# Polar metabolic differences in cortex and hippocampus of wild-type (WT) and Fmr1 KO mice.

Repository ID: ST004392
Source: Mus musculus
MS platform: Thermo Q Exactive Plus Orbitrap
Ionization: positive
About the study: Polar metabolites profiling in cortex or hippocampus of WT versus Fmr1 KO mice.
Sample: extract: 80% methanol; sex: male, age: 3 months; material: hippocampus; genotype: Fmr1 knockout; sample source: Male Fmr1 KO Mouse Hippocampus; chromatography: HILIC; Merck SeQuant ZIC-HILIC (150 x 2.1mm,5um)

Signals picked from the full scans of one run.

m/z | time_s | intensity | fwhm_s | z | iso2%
708.107 | 581 | 1.8e5 | 13 | 2 | -
545.987 | 581 | 1.8e5 | 11 | - | -
402.056 | 581 | 1.5e5 | 10 | - | -
184.082 | 581 | 1.4e5 | 7 | - | -
502.945 | 582 | 2.8e5 | 10 | - | -
276.084 | 582 | 2.5e5 | 14 | - | -
398.129 | 582 | 1.6e5 | 14 | - | -
256.928 | 584 | 5.3e5 | 17 | - | -
103.956 | 584 | 5.0e5 | 16 | - | -
221.077 | 584 | 4.3e5 | 18 | - | -
259.957 | 584 | 1.5e5 | 11 | - | -
459.902 | 585 | 5.1e5 | 11 | - | -
772.894 | 585 | 2.3e5 | 7 | - | -
892.976 | 585 | 2.1e5 | 6 | - | -
276.196 | 585 | 2.0e5 | 33 | - | -
286.124 | 585 | 1.6e5 | 10 | - | -
416.860 | 587 | 7.3e5 | 13 | - | -
144.102 | 587 | 5.1e5 | 23 | - | -
336.894 | 587 | 4.4e5 | 14 | - | -
248.088 | 587 | 3.3e5 | 23 | - | -
858.490 | 587 | 2.3e5 | 11 | - | -
268.103 | 588 | 1.0e6 | 20 | - | -
335.073 | 588 | 8.0e5 | 17 | - | -
813.360 | 588 | 3.9e5 | 11 | - | -
813.464 | 588 | 3.4e5 | 14 | - | -
414.884 | 588 | 2.7e5 | 14 | - | -
766.437 | 588 | 2.2e5 | 11 | - | -
105.954 | 588 | 2.2e5 | 11 | - | -
621.068 | 589 | 8.4e5 | 8 | - | -
772.640 | 589 | 7.2e5 | 38 | - | -
702.448 | 589 | 6.2e5 | 4 | - | -
88.022 | 589 | 5.7e5 | 37 | - | -
766.335 | 589 | 4.4e5 | 10 | - | -
806.720 | 589 | 3.6e5 | 20 | - | -
109.029 | 589 | 3.4e5 | 14 | - | -
219.098 | 589 | 2.3e5 | 14 | - | -
163.112 | 589 | 2.1e5 | 40 | - | -
842.808 | 589 | 1.8e5 | 6 | - | -
216.087 | 591 | 1.0e6 | 18 | - | -
735.754 | 591 | 7.7e5 | 10 | - | -
702.720 | 591 | 5.6e5 | 13 | - | -
243.026 | 591 | 4.0e5 | 61 | - | -
134.027 | 591 | 3.4e5 | 14 | - | -
122.081 | 591 | 2.3e5 | 38 | - | -
730.838 | 591 | 2.2e5 | 10 | - | -
104.116 | 592 | 5.0e5 | 23 | - | -
671.993 | 592 | 3.4e5 | 7 | - | -
702.538 | 594 | 7.4e5 | 8 | - | -
736.135 | 594 | 6.8e5 | 11 | - | -
813.570 | 594 | 5.8e5 | 8 | - | -
772.491 | 594 | 3.8e5 | 7 | - | -
104.142 | 594 | 3.7e5 | 13 | - | -
273.037 | 594 | 2.5e5 | 17 | - | -
75.100 | 594 | 2.3e5 | 43 | - | -
773.439 | 594 | 2.3e5 | 17 | - | -
203.007 | 594 | 2.2e5 | 26 | - | -
772.692 | 595 | 9.9e5 | 21 | - | -
773.091 | 595 | 3.0e5 | 14 | - | -
671.949 | 595 | 2.1e5 | 10 | - | -
437.133 | 596 | 1.1e6 | 17 | - | -
104.118 | 596 | 1.0e6 | 13 | - | -
736.087 | 596 | 7.2e5 | 18 | - | -
736.280 | 596 | 6.7e5 | 24 | - | -
509.006 | 596 | 5.9e5 | 20 | - | -
772.839 | 596 | 4.7e5 | 10 | - | -
702.766 | 596 | 4.2e5 | 16 | - | -
735.990 | 598 | 8.6e5 | 20 | - | -
529.971 | 598 | 7.5e5 | 17 | - | -
813.410 | 598 | 5.0e5 | 31 | - | -
309.075 | 598 | 4.5e5 | 14 | - | -
104.095 | 598 | 4.1e5 | 16 | - | -
772.991 | 598 | 3.6e5 | 6 | - | -
262.139 | 598 | 2.6e5 | 8 | - | -
772.741 | 599 | 7.8e5 | 41 | - | -
813.359 | 599 | 7.0e5 | 20 | - | -
702.675 | 599 | 5.8e5 | 17 | - | -
219.005 | 599 | 3.7e5 | 21 | - | -
227.115 | 599 | 3.4e5 | 16 | - | -
627.948 | 599 | 2.7e5 | 16 | - | -
198.097 | 601 | 4.4e5 | 16 | - | -
677.494 | 601 | 4.0e5 | 14 | - | -
758.931 | 601 | 3.2e5 | 7 | - | -
316.079 | 602 | 1.0e6 | 14 | - | -
736.040 | 602 | 7.6e5 | 34 | - | -
706.081 | 602 | 5.3e5 | 21 | - | -
772.791 | 602 | 4.9e5 | 25 | - | -
813.253 | 602 | 4.4e5 | 30 | - | -
90.092 | 602 | 2.7e5 | 95 | - | -
86.035 | 602 | 2.6e5 | 30 | - | -
677.350 | 602 | 2.2e5 | 18 | - | -
562.154 | 604 | 8.8e5 | 18 | 1 | -
735.848 | 604 | 7.4e5 | 23 | 3 | -
104.114 | 604 | 6.6e5 | 16 | - | -
303.047 | 604 | 5.6e5 | 17 | - | -
308.084 | 604 | 3.9e5 | 24 | - | -
858.545 | 604 | 3.6e5 | 16 | - | -
672.932 | 604 | 3.4e5 | 28 | - | -
813.462 | 604 | 3.4e5 | 11 | - | -
247.048 | 604 | 1.9e5 | 11 | - | -
359.084 | 605 | 9.7e5 | 14 | - | -
